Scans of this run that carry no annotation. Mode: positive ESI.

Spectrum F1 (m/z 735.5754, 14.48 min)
s above 20% of base peak: 735.573 | w below 5%: 70.012, 74.065, 89.057, 177.114, 184.075, 185.074, 238.161, 398.429, 437.194, 641.025, 652.949, 654.886, 663.908, 684.847, 717.294, 719.251, 730.647, 732.591, 734.038

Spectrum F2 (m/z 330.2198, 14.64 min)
s above 20% of base peak: 183.091, 211.086, 253.134, 285.159 | m 5-20%: 91.054, 95.048, 123.082, 183.037, 188.170, 249.078, 249.183, 256.261, 267.125, 276.020, 284.004, 286.162, 320.211 | w below 5%: 67.052, 80.950, 115.011, 135.119, 210.075, 239.771, 248.900, 266.157, 272.881, 280.180, 286.181

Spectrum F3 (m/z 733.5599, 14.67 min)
s above 20% of base peak: 733.559 | m 5-20%: 727.006, 729.768 | w below 5%: 184.075, 190.117, 321.310, 651.982, 715.271, 724.629, 727.100, 730.935, 731.991

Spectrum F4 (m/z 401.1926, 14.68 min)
s above 20% of base peak: 81.019, 221.175, 236.164, 285.137 | m 5-20%: 94.026, 123.065, 136.075, 151.098, 178.117, 192.138, 204.013, 401.196 | w below 5%: 82.029, 89.060, 95.034, 108.041, 109.992, 122.056, 150.088, 164.107, 165.114, 179.125, 229.074, 252.138, 303.160, 337.223, 369.193, 371.347

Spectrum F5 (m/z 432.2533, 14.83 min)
s above 20% of base peak: 76.995, 98.984, 331.133, 387.195 | m 5-20%: 69.035, 105.068, 119.087, 135.078, 140.986, 152.077, 155.109, 175.018, 187.094, 210.947, 241.158, 249.111, 252.168, 267.119, 322.896, 331.093, 343.013, 356.122, 362.163, 363.884, 370.952, 376.986, 400.396, 407.025

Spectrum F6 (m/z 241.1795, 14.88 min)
s above 20% of base peak: 241.179 | m 5-20%: 212.058, 223.169 | w below 5%: 92.060, 194.960, 196.908, 206.072, 209.055, 209.124, 218.063, 223.199

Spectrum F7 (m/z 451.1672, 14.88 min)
s above 20% of base peak: 331.133, 377.094, 387.198, 395.104 | m 5-20%: 80.946, 83.049, 89.056, 117.012, 147.021, 165.031, 210.179, 247.239, 275.067, 277.217, 279.155, 313.123, 321.024, 323.920, 324.910, 339.037, 351.180, 433.035, 433.168 | w below 5%: 82.989, 111.120, 172.980, 249.187, 347.079

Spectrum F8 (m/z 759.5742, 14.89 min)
s above 20% of base peak: 759.576 | m 5-20%: 743.653, 747.193 | w below 5%: 184.068, 475.466, 476.658, 608.868, 610.850, 716.011, 729.961, 735.369, 737.130, 747.291, 757.548

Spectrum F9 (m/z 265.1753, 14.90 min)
s above 20% of base peak: 71.086, 79.053, 88.978, 126.973, 127.071, 142.982, 145.100, 160.987, 183.104, 200.902, 215.130, 219.080, 230.071, 237.123, 247.141 | m 5-20%: 57.018, 127.001, 247.173

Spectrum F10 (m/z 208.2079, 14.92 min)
s above 20% of base peak: 191.179, 192.112, 208.205 | m 5-20%: 69.067, 99.079, 105.069, 125.095, 135.114, 149.132, 176.015 | w below 5%: 91.926, 107.102, 135.146, 192.170

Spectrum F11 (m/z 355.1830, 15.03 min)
s above 20% of base peak: 84.960, 100.990, 123.013, 146.996, 201.081, 275.134, 293.140 | m 5-20%: 83.084, 95.085, 103.078, 144.979, 153.125, 158.045, 183.064, 186.992, 191.178, 194.974, 209.081, 221.186, 225.144, 244.180, 255.087, 258.918, 259.104, 276.139, 286.971, 291.140, 323.251

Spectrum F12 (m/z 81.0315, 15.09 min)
s above 20% of base peak: 79.052, 81.030

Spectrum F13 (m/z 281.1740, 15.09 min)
s above 20% of base peak: 81.072, 82.944, 84.961, 97.099, 113.100, 119.087, 123.118, 167.089, 179.104, 218.875, 218.941, 230.913, 230.976, 231.986, 235.202, 247.010, 249.184, 249.769 | m 5-20%: 133.066, 183.166 | w below 5%: 167.157, 231.033

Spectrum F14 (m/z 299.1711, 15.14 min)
s above 20% of base peak: 183.093, 211.087 | m 5-20%: 95.085, 133.037, 210.079, 253.134, 271.144 | w below 5%: 71.049, 99.081, 108.080, 135.116, 183.133, 184.094, 211.140, 211.835, 231.980, 253.734, 254.132, 256.115, 268.256

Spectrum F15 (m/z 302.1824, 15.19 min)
s above 20% of base peak: 242.006, 302.183 | m 5-20%: 57.067, 88.039, 116.073, 120.063, 169.124, 229.097, 255.961, 256.263, 266.248, 284.286 | w below 5%: 135.057, 240.272, 242.058, 266.281, 284.254

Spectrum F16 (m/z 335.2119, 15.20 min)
s above 20% of base peak: 109.097, 163.132, 226.067, 266.929, 281.155, 288.921, 302.943, 303.154, 304.124, 317.146 | m 5-20%: 151.071, 276.729, 279.116, 297.194, 303.942, 318.144

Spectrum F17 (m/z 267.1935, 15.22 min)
s above 20% of base peak: 69.071, 73.031, 81.073, 83.089, 109.101, 120.957, 165.053, 165.122, 179.066, 199.127, 222.022, 249.154, 249.171, 267.192 | m 5-20%: 202.984 | w below 5%: 81.107, 121.006

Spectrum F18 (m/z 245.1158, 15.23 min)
s above 20% of base peak: 57.068, 61.044, 69.069, 81.069, 83.084, 84.957, 86.908, 130.160, 136.929, 144.937, 147.116, 172.121, 183.012, 185.133, 197.028, 198.912, 215.122 | m 5-20%: 103.140, 115.982, 149.059 | w below 5%: 153.016, 198.988, 215.142

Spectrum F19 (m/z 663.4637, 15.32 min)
s above 20% of base peak: 495.265, 551.330, 607.391 | m 5-20%: 57.070, 58.039, 117.090, 143.069, 207.178, 245.846, 289.101, 331.204, 383.140, 383.178, 497.387, 519.367, 552.329, 603.092, 630.747, 631.436, 656.777, 657.355 | w below 5%: 89.060, 369.038, 530.254, 603.424, 607.733, 608.404, 655.356

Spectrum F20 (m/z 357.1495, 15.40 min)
s above 20% of base peak: 357.149 | m 5-20%: 57.072, 183.010, 198.072, 213.093, 213.167, 251.130, 275.969, 292.172, 307.161, 317.145, 325.169, 326.181 | w below 5%: 134.122, 235.910, 247.098, 265.073, 295.190, 308.265

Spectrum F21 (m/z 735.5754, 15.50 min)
s above 20% of base peak: 184.074 | m 5-20%: 185.077, 735.573 | w below 5%: 86.096, 98.984, 125.000, 186.079

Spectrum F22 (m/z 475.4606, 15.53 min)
s above 20% of base peak: 107.049, 149.060, 475.461 | m 5-20%: 73.025, 89.060, 106.074, 163.112, 333.148, 394.019, 395.006 | w below 5%: 83.084, 104.106, 107.088, 171.003, 204.979, 205.118, 249.105, 250.980, 258.936, 276.128, 277.215, 355.173, 379.163, 411.162, 413.122, 429.287, 454.219, 472.354

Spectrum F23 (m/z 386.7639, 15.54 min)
s above 20% of base peak: 295.195 | m 5-20%: 86.098, 125.000, 163.013, 164.996, 296.199 | w below 5%: 85.097, 105.068, 135.120, 185.132, 194.052, 229.105, 258.132, 269.264, 273.180, 277.217, 283.264, 284.257, 293.182, 294.184, 297.209, 302.893, 318.909, 323.066, 323.221, 354.201, 355.158, 362.259

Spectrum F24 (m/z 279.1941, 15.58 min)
s above 20% of base peak: 57.068, 67.055, 80.948, 107.052, 149.022, 233.072, 279.196 | m 5-20%: 79.056, 107.084, 140.915, 167.033, 170.930, 192.971, 211.024, 214.920, 217.124, 223.091, 242.931, 255.104 | w below 5%: 101.111, 149.066, 223.120

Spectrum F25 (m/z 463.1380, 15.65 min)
s above 20% of base peak: 81.069, 86.062, 224.062, 279.112, 282.880, 295.187, 417.262, 463.135 | m 5-20%: 62.980, 157.158, 173.079, 211.053, 256.943, 270.149, 271.209, 321.150, 343.032, 381.169, 395.218, 403.355, 409.837, 421.184, 425.145 | w below 5%: 295.848, 301.185, 385.247, 421.234, 461.458

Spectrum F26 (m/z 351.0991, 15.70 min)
s above 20% of base peak: 92.057, 145.122, 175.076, 215.920, 244.916, 245.200, 287.043, 293.235, 295.877, 319.195, 319.215, 333.166 | m 5-20%: 215.963, 240.928, 249.071, 267.707, 267.740, 287.102

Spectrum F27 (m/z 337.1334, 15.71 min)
s above 20% of base peak: 291.124, 337.132 | m 5-20%: 95.084, 109.099, 111.123, 123.040, 123.121, 133.064, 157.002, 167.019, 211.150, 221.112, 225.178, 254.870, 272.932, 305.174 | w below 5%: 154.119, 167.050, 193.141, 240.892, 259.102, 287.162, 291.197, 291.224, 322.992

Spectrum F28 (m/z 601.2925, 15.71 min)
s above 20% of base peak: 289.155, 335.127 | m 5-20%: 70.065, 334.173, 376.193, 399.769 | w below 5%: 86.100, 122.070, 133.083, 151.093, 155.009, 193.048, 221.137, 233.068, 235.136, 236.063, 289.215, 291.186, 298.141, 371.213, 391.133, 427.269, 495.238, 508.785, 537.246, 538.282, 553.145, 555.443

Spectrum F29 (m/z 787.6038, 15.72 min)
s above 20% of base peak: 184.075, 335.126 | m 5-20%: 86.095, 469.227, 475.463 | w below 5%: 73.067, 131.072, 133.086, 146.983, 185.077, 307.229, 335.258, 336.129, 441.239, 476.464, 478.332, 504.345, 577.511, 599.498, 634.859, 647.494, 658.047, 697.475, 753.523, 756.546, 765.522, 770.064, 787.604

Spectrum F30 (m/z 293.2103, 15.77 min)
s above 20% of base peak: 84.960, 109.100, 261.043, 293.212 | m 5-20%: 81.003, 205.154, 217.087, 223.204, 235.061, 242.930, 256.927, 275.153, 275.208 | w below 5%: 106.847, 261.110, 262.280

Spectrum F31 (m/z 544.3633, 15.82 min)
s above 20% of base peak: 301.142, 544.364 | m 5-20%: 266.175, 266.210 | w below 5%: 107.967, 177.115, 266.733, 278.218, 302.146, 400.074, 414.178, 471.223, 511.901, 512.324, 514.066, 515.170, 521.254, 539.386

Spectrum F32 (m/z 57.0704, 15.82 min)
s above 20% of base peak: 56.965, 57.070 | m 5-20%: 55.932 | w below 5%: 57.094, 57.104

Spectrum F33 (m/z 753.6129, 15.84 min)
s above 20% of base peak: 146.983, 301.143, 475.463, 571.477, 695.466 | m 5-20%: 86.095, 133.085, 302.144, 478.333 | w below 5%: 85.065, 104.106, 301.186, 343.195, 357.143, 419.251, 439.215, 477.310, 478.258, 478.786, 506.353, 549.491, 550.510, 570.525, 625.418, 625.930, 626.437, 671.417, 722.030

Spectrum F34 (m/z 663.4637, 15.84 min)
s above 20% of base peak: 495.267, 551.329, 607.393 | m 5-20%: 127.111, 156.089, 301.144, 383.141, 390.164, 496.270, 541.181, 552.331, 608.399 | w below 5%: 57.072, 80.946, 85.065, 100.084, 103.075, 288.201, 302.081, 327.072, 333.217, 337.111, 439.197, 478.328, 503.540, 573.485, 627.355, 652.602

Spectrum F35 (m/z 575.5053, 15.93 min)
s above 20% of base peak: 575.507 | w below 5%: 60.082, 80.947, 81.070, 291.227, 347.137, 395.930, 502.331, 543.843, 544.228, 553.327, 557.822, 572.078

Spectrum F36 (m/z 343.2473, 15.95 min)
s above 20% of base peak: 343.246 | m 5-20%: 70.064, 81.000, 85.027, 109.100, 137.130, 176.990, 234.013, 255.145, 279.220, 282.282, 287.127, 309.119, 311.201 | w below 5%: 123.889, 133.098, 198.180, 239.107, 240.224, 255.200, 255.225, 265.198, 277.197, 283.178, 284.975, 285.316, 301.360, 325.254

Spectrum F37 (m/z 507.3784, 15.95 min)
s above 20% of base peak: 475.351, 507.378 | m 5-20%: 80.947, 85.104, 194.999, 204.979, 415.230, 499.202 | w below 5%: 85.122, 97.101, 104.106, 163.076, 214.256, 240.902, 249.195, 263.186, 267.079, 269.207, 307.226, 317.105, 335.258, 363.166, 399.094, 461.281, 476.145, 476.306, 478.339, 489.247

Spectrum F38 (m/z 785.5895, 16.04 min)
s above 20% of base peak: 785.585 | m 5-20%: 184.069, 754.542 | w below 5%: 97.002, 136.930, 319.193, 377.223, 599.489, 646.297, 735.567, 753.051, 754.048, 766.056, 783.739

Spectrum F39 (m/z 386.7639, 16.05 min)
s above 20% of base peak: 295.196 | m 5-20%: 86.097, 163.015, 293.177, 294.184, 296.199 | w below 5%: 56.052, 62.061, 67.053, 87.100, 99.118, 123.044, 125.000, 132.030, 147.120, 201.162, 222.017, 227.104, 259.134, 260.931, 271.007, 277.199, 283.264, 295.159, 296.265, 315.260, 331.058, 355.170

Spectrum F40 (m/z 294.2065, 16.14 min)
s above 20% of base peak: 232.046, 294.204 | m 5-20%: 84.087, 86.096, 112.034, 116.052, 178.121, 206.163, 208.924, 249.023 | w below 5%: 147.133, 157.099, 160.909, 163.076, 166.964, 201.126, 265.258, 267.143, 276.226

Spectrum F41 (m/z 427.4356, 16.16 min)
s above 20% of base peak: 427.435 | m 5-20%: 339.345, 395.402 | w below 5%: 99.061, 262.173, 303.997, 327.201, 340.344, 363.261, 371.340, 382.408, 393.010, 394.934, 395.207, 395.911, 411.031, 411.753

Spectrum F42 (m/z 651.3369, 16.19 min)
s above 20% of base peak: 184.073, 651.336 | m 5-20%: 275.812, 605.392 | w below 5%: 67.052, 72.081, 80.950, 133.083, 199.089, 232.067, 298.197, 321.219, 339.268, 349.268, 355.258, 412.197, 419.252, 424.153, 438.788, 454.481, 471.172, 478.319, 485.059, 506.368, 519.310, 549.474, 571.248, 646.233

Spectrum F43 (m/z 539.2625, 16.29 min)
s above 20% of base peak: 539.264 | m 5-20%: 89.062, 300.193, 375.181, 479.333, 487.029 | w below 5%: 87.095, 109.073, 133.088, 176.058, 184.068, 202.034, 204.984, 225.116, 250.985, 267.165, 276.070, 351.252, 353.118, 449.191, 449.243, 472.227, 478.328, 496.337, 498.942, 504.264, 507.250, 521.255

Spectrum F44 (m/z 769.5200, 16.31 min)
s above 20% of base peak: 131.072, 195.005, 697.473, 756.546, 757.561, 758.555, 760.573 | m 5-20%: 606.886, 733.566, 734.561, 752.571, 754.519, 757.883, 759.577

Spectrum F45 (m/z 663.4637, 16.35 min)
s above 20% of base peak: 495.269, 551.328, 607.392 | m 5-20%: 73.026, 439.205, 497.381, 552.328, 608.389 | w below 5%: 57.068, 89.056, 98.067, 104.107, 133.106, 175.149, 307.113, 383.143, 417.258, 439.922, 439.961, 487.344, 496.262, 541.292, 551.741, 552.427, 552.721, 554.308, 604.347, 625.417

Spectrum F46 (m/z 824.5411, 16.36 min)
s above 20% of base peak: 697.478, 756.554 | m 5-20%: 86.097, 146.983, 513.276, 551.514, 757.560 | w below 5%: 56.050, 71.086, 73.066, 101.058, 123.041, 123.120, 180.180, 184.073, 263.055, 385.087, 436.159, 478.335, 552.508, 573.477, 573.503, 604.256, 698.003, 711.209, 754.536, 770.565, 792.590

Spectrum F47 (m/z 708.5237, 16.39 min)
s above 20% of base peak: 184.074, 185.078, 551.328, 607.389, 663.455 | m 5-20%: 130.160, 186.077, 495.270 | w below 5%: 57.034, 60.081, 72.080, 80.023, 81.035, 87.984, 97.102, 133.085, 163.041, 195.099, 319.199, 435.018, 439.207, 515.446, 551.524, 601.140, 664.457, 668.712, 685.301, 694.433

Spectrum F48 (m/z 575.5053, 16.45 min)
s above 20% of base peak: 575.506 | w below 5%: 94.060, 109.100, 141.073, 295.253, 407.247, 448.273, 528.829, 556.772, 557.970, 571.854, 572.469, 573.591

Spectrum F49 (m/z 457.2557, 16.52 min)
s above 20% of base peak: 81.019, 221.176, 236.163, 285.137, 457.249 | m 5-20%: 60.079, 74.059, 82.942, 150.091, 164.105, 178.121, 192.139, 197.077, 222.178, 229.227, 244.082, 260.076, 324.948 | w below 5%: 122.059, 123.069, 151.093, 220.168, 221.219, 233.187, 268.296, 299.278, 302.125, 427.239

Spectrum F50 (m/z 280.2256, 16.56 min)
s above 20% of base peak: 69.068, 104.108, 141.051, 239.101, 280.222 | m 5-20%: 57.068 | w below 5%: 104.139

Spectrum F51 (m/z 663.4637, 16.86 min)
s above 20% of base peak: 495.267, 551.330, 607.394, 663.466 | m 5-20%: 327.077, 439.208, 552.332, 608.396 | w below 5%: 57.071, 302.073, 312.200, 433.187, 440.202, 495.375, 496.267, 496.504, 502.331, 546.253, 551.610, 551.659, 552.216, 552.254, 552.408, 553.534, 607.808, 608.549, 609.004, 632.247

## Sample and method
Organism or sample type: Mus musculus
MS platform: 6545 Q-TOF LC/MS
Latitude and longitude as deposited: 40.00 N, 83.02 W
Health: ARDS
Treatment: ARDS, LPS
Material: bronchoalveolar lavage fluid
Extract: chloroform-methanol-water (1:3:1)
Dataset: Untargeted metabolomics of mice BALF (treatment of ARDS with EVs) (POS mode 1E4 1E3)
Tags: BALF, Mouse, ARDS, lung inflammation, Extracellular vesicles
